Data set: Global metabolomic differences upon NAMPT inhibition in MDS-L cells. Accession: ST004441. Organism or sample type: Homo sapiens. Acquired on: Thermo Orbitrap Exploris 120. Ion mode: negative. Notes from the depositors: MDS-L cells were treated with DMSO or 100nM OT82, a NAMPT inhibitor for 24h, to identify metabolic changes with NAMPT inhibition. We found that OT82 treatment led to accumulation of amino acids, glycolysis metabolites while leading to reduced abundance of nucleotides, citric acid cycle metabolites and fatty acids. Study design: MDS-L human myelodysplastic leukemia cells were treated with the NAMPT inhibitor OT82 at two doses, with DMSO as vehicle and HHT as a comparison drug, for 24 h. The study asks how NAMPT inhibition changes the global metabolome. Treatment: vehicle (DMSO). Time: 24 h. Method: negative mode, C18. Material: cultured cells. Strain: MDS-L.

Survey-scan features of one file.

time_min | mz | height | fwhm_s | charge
2.79 | 479.356 | 4.1e4 | 2 | -
2.79 | 804.576 | 3.6e4 | 7 | -
2.79 | 671.350 | 3.0e4 | 3 | -
2.79 | 158.082 | 2.8e4 | 1 | -
2.79 | 748.522 | 2.8e4 | 2 | -
2.79 | 237.099 | 2.7e4 | 4 | -
2.79 | 171.066 | 6.8e4 | 22 | -
2.79 | 185.045 | 5.8e4 | 4 | -
2.79 | 527.199 | 4.1e4 | 2 | -
2.79 | 137.024 | 3.7e4 | 16 | -
2.79 | 138.020 | 3.5e4 | 5 | -
2.79 | 87.020 | 3.3e4 | 5 | -
2.79 | 145.039 | 2.7e4 | 1 | -
2.80 | 361.236 | 4.5e4 | 2 | -
2.80 | 136.991 | 3.8e4 | 5 | -
2.80 | 116.904 | 3.0e4 | 3 | -
2.80 | 421.148 | 2.8e4 | 1 | -
2.80 | 609.528 | 1.5e5 | 2 | 1
2.80 | 239.060 | 1.2e5 | 3 | -
2.80 | 411.348 | 7.4e4 | 2 | -
2.80 | 223.028 | 5.3e4 | 2 | -
2.80 | 329.249 | 4.6e4 | 2 | -
2.80 | 243.160 | 4.5e4 | 2 | -
2.80 | 731.437 | 3.8e4 | 4 | -
2.80 | 313.078 | 3.8e4 | 2 | -
2.80 | 122.024 | 3.6e4 | 13 | -
2.80 | 229.145 | 3.5e4 | 3 | -
2.80 | 143.021 | 3.3e4 | 3 | -
2.80 | 116.953 | 2.8e4 | 2 | -
2.81 | 355.264 | 1.4e5 | 1 | 1
2.81 | 222.125 | 3.6e4 | 4 | -
2.81 | 393.313 | 3.4e4 | 6 | -
2.81 | 329.160 | 3.3e4 | 6 | -
2.81 | 486.273 | 3.1e4 | 4 | -
2.81 | 580.360 | 3.1e4 | 2 | -
2.81 | 138.860 | 7.7e4 | 4 | -
2.81 | 325.079 | 7.5e4 | 4 | -
2.81 | 715.610 | 4.4e4 | 2 | -
2.81 | 211.061 | 4.0e4 | 4 | -
2.82 | 323.220 | 6.8e4 | 2 | -
2.82 | 221.082 | 5.6e4 | 5 | -
2.82 | 199.134 | 2.7e4 | 5 | -
2.83 | 571.513 | 3.1e5 | 3 | 1
2.83 | 337.205 | 1.3e5 | 9 | -
2.83 | 367.270 | 5.1e4 | 2 | -
2.83 | 143.035 | 4.4e4 | 3 | -
2.83 | 794.547 | 3.9e4 | 2 | -
2.83 | 83.050 | 3.6e4 | 5 | -
2.83 | 315.181 | 3.0e4 | 4 | -
2.83 | 179.035 | 5.7e4 | 1 | -
2.83 | 146.962 | 5.2e4 | 13 | -
2.83 | 313.129 | 5.1e4 | 4 | -
2.83 | 130.931 | 4.0e4 | 4 | -
2.83 | 315.109 | 3.6e4 | 3 | -
2.83 | 451.325 | 3.5e4 | 2 | -
2.83 | 687.578 | 3.4e4 | 2 | -
2.83 | 405.286 | 3.4e4 | 6 | -
2.83 | 239.093 | 3.2e4 | 2 | -
2.83 | 285.207 | 3.2e4 | 3 | -
2.83 | 121.016 | 3.1e4 | 6 | -
2.83 | 202.906 | 2.9e4 | 3 | -
2.83 | 172.958 | 4.3e4 | 4 | -
2.83 | 487.268 | 4.1e4 | 5 | -
2.83 | 271.082 | 4.1e4 | 6 | -
2.83 | 479.356 | 3.1e4 | 5 | -
2.83 | 130.957 | 2.8e4 | 4 | -
2.84 | 766.539 | 5.3e4 | 4 | -
2.84 | 249.078 | 5.0e4 | 4 | -
2.84 | 540.271 | 3.3e4 | 1 | -
2.84 | 96.020 | 3.0e4 | 3 | -
2.84 | 275.114 | 2.8e4 | 5 | -
2.84 | 283.119 | 2.7e4 | 4 | -
2.84 | 218.858 | 2.9e4 | 2 | -
2.84 | 392.284 | 2.8e4 | 3 | -
2.85 | 303.109 | 4.2e4 | 5 | -
2.85 | 307.195 | 3.7e4 | 2 | -
2.85 | 289.093 | 3.3e4 | 4 | -
2.85 | 96.009 | 3.2e4 | 3 | -
2.85 | 442.266 | 4.2e4 | 3 | -
2.86 | 83.025 | 2.0e5 | 1 | -
2.86 | 299.259 | 1.0e5 | 3 | -
2.86 | 114.936 | 9.8e4 | 1 | -
2.86 | 84.009 | 3.0e4 | 2 | -
2.86 | 221.800 | 3.0e4 | 8 | -
2.86 | 116.946 | 2.9e4 | 4 | -
2.86 | 515.282 | 2.9e4 | 2 | -
2.86 | 445.335 | 2.8e4 | 1 | -
2.86 | 473.283 | 2.8e4 | 2 | -
2.86 | 365.247 | 1.6e5 | 2 | -
2.86 | 185.045 | 4.1e4 | 4 | -
2.86 | 113.024 | 2.9e4 | 2 | -
2.87 | 241.996 | 6.3e4 | 4 | -
2.87 | 184.916 | 3.7e4 | 2 | -
2.87 | 213.113 | 3.6e4 | 5 | -
2.87 | 117.020 | 3.4e4 | 7 | -
2.87 | 333.156 | 3.3e4 | 4 | -
2.87 | 215.129 | 2.8e4 | 2 | -
2.87 | 305.249 | 1.4e5 | 2 | 1
2.87 | 80.002 | 4.3e4 | 12 | -
2.87 | 122.976 | 3.7e4 | 1 | -
2.87 | 116.952 | 3.5e4 | 1 | -
2.87 | 116.904 | 3.3e4 | 9 | -
2.87 | 272.971 | 3.2e4 | 4 | -
2.87 | 299.044 | 3.1e4 | 2 | -
2.87 | 227.129 | 3.0e4 | 3 | -
2.87 | 748.522 | 2.8e4 | 2 | -
2.87 | 68.002 | 4.3e4 | 4 | -
2.87 | 171.832 | 4.1e4 | 2 | -
2.87 | 513.355 | 3.3e4 | 2 | -
2.88 | 242.221 | 1.6e5 | 2 | -
2.88 | 500.278 | 1.2e5 | 8 | -
2.88 | 524.277 | 9.1e4 | 2 | -
2.88 | 269.249 | 7.8e4 | 6 | -
2.88 | 102.957 | 7.4e4 | 6 | -
2.88 | 571.325 | 3.9e4 | 5 | -
2.88 | 160.911 | 3.6e4 | 4 | -
2.88 | 229.144 | 3.4e4 | 2 | -
2.88 | 351.221 | 2.8e4 | 2 | -
2.88 | 113.989 | 5.9e4 | 8 | -
2.88 | 779.569 | 4.2e4 | 4 | -
2.88 | 116.909 | 2.9e4 | 10 | -
2.88 | 116.894 | 2.9e4 | 2 | -
2.89 | 339.327 | 1.2e5 | 5 | -
2.89 | 75.009 | 5.1e4 | 7 | -
2.89 | 612.331 | 3.9e4 | 3 | -
2.89 | 189.077 | 3.3e4 | 6 | -
2.89 | 158.912 | 2.7e4 | 2 | -
2.89 | 83.025 | 2.9e5 | 1 | -
2.89 | 124.002 | 9.9e4 | 1 | -
2.89 | 257.176 | 5.4e4 | 5 | -
2.89 | 369.259 | 4.5e4 | 2 | -
2.89 | 99.045 | 3.1e4 | 4 | -
2.89 | 115.076 | 2.9e4 | 2 | -
2.89 | 415.307 | 2.9e4 | 1 | -
2.89 | 327.254 | 2.8e4 | 2 | -
2.89 | 467.232 | 2.7e4 | 2 | -
2.90 | 129.976 | 5.5e4 | 5 | -
2.90 | 116.963 | 4.7e4 | 13 | -
2.90 | 258.864 | 4.2e4 | 4 | -
2.90 | 137.987 | 3.8e4 | 4 | -
2.90 | 138.020 | 3.3e4 | 5 | -
2.90 | 113.024 | 3.2e4 | 4 | -
2.90 | 117.019 | 4.3e4 | 19 | -
2.90 | 804.576 | 4.0e4 | 7 | -
2.90 | 269.103 | 3.9e4 | 5 | -
2.90 | 172.958 | 3.2e4 | 7 | -
2.90 | 182.989 | 2.9e4 | 3 | -
2.91 | 136.863 | 2.6e5 | 21 | -
2.91 | 82.954 | 2.5e5 | 28 | -
2.91 | 163.040 | 5.7e4 | 7 | -
2.91 | 240.081 | 5.2e4 | 12 | -
2.91 | 597.368 | 5.1e4 | 9 | -
2.91 | 677.449 | 4.8e4 | 10 | -
2.91 | 223.798 | 4.4e4 | 5 | -
2.91 | 618.484 | 4.1e4 | 5 | -
2.91 | 395.293 | 4.0e4 | 3 | -
2.91 | 299.114 | 3.4e4 | 9 | -
2.91 | 408.269 | 3.0e4 | 3 | -
2.91 | 96.009 | 2.9e4 | 4 | -
2.91 | 433.336 | 2.8e4 | 2 | -
2.91 | 87.009 | 2.7e5 | 42 | -
2.91 | 287.114 | 8.6e4 | 5 | -
2.91 | 145.027 | 4.7e4 | 26 | -
2.91 | 128.933 | 4.3e4 | 4 | -
2.91 | 317.161 | 4.0e4 | 13 | -
2.91 | 289.093 | 4.0e4 | 2 | -
2.91 | 179.056 | 2.8e4 | 3 | -
2.92 | 199.098 | 4.4e4 | 20 | -
2.92 | 223.028 | 3.4e4 | 3 | -
2.92 | 535.349 | 2.8e4 | 4 | -
2.92 | 149.061 | 6.2e4 | 21 | -
2.92 | 596.347 | 5.5e4 | 13 | -
2.92 | 320.190 | 4.1e4 | 5 | -
2.92 | 425.364 | 3.0e4 | 2 | -
2.92 | 381.337 | 7.7e4 | 2 | 1
2.92 | 369.259 | 5.9e4 | 16 | -
2.92 | 378.294 | 5.0e4 | 4 | -
2.92 | 201.113 | 5.0e4 | 5 | -
2.92 | 168.034 | 5.0e4 | 5 | -
2.92 | 340.330 | 4.2e4 | 4 | -
2.92 | 261.098 | 4.1e4 | 7 | -
2.92 | 285.098 | 3.9e4 | 15 | -
2.92 | 158.912 | 3.4e4 | 1 | -
2.93 | 259.082 | 8.5e4 | 5 | -
2.93 | 68.014 | 5.7e4 | 2 | -
2.93 | 173.118 | 4.9e4 | 4 | -
2.93 | 393.313 | 3.4e4 | 9 | -
2.93 | 315.109 | 3.0e4 | 3 | -
2.93 | 225.113 | 3.0e4 | 2 | -
2.93 | 345.119 | 2.9e4 | 2 | -
2.93 | 121.016 | 2.8e4 | 2 | -
2.93 | 143.991 | 1.6e5 | 17 | -
2.93 | 365.343 | 8.2e4 | 6 | -
2.93 | 399.097 | 5.8e4 | 2 | -
2.93 | 149.945 | 4.5e4 | 11 | -
2.93 | 239.093 | 4.0e4 | 7 | -
2.93 | 166.023 | 3.4e4 | 3 | -
2.94 | 680.478 | 3.2e4 | 4 | -
2.94 | 227.129 | 3.1e4 | 9 | -
2.95 | 297.244 | 3.9e4 | 3 | -
